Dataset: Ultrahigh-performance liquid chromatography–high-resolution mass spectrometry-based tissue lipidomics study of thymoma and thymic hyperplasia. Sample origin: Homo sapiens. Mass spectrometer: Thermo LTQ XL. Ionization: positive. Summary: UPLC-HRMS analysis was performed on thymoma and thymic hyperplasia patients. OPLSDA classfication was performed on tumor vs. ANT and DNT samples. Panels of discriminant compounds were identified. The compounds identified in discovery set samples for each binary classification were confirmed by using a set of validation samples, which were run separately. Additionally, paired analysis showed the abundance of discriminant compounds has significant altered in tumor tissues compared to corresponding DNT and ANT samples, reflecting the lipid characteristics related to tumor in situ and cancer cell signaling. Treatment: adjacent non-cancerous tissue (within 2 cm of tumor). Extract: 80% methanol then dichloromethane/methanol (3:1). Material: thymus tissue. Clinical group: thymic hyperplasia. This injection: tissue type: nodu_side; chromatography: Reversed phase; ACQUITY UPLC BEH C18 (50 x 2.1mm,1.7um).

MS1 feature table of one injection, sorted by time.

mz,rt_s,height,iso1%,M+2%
158.097,532,1.5e3,-,-
464.373,533,3.2e3,-,-
429.367,533,2.6e3,-,-
682.486,533,2.4e3,-,-
114.055,533,1.8e3,-,-
370.295,533,1.8e3,-,-
197.027,533,1.7e3,-,-
736.542,534,2.6e3,-,-
684.202,534,2.1e3,-,-
298.347,534,1.9e3,-,-
258.041,534,1.7e3,-,-
326.378,534,1.6e3,-,-
255.945,534,1.6e3,-,-
126.110,534,1.5e3,-,-
338.332,535,7.1e3,-,-
429.378,535,4.1e3,-,-
430.399,535,2.9e3,-,-
460.355,535,1.9e3,-,-
322.238,535,1.8e3,-,-
235.181,535,1.6e3,-,-
710.517,536,4.7e3,-,-
156.149,536,2.9e3,-,-
432.414,536,1.8e3,-,-
476.306,536,1.5e3,-,-
663.452,537,3.7e3,-,-
220.935,537,1.5e3,-,-
172.133,538,5.4e3,-,-
105.070,538,1.9e3,-,-
216.160,538,1.9e3,-,-
352.321,538,1.4e3,-,-
482.368,538,1.4e3,-,-
429.434,539,4.9e3,-,-
200.093,539,4.7e3,-,-
764.639,539,3.5e3,-,-
273.494,539,2.8e3,-,-
790.558,539,2.6e3,-,-
185.173,539,1.5e3,-,-
159.149,540,2.8e3,-,-
384.381,540,1.6e3,-,-
270.316,540,1.4e3,-,-
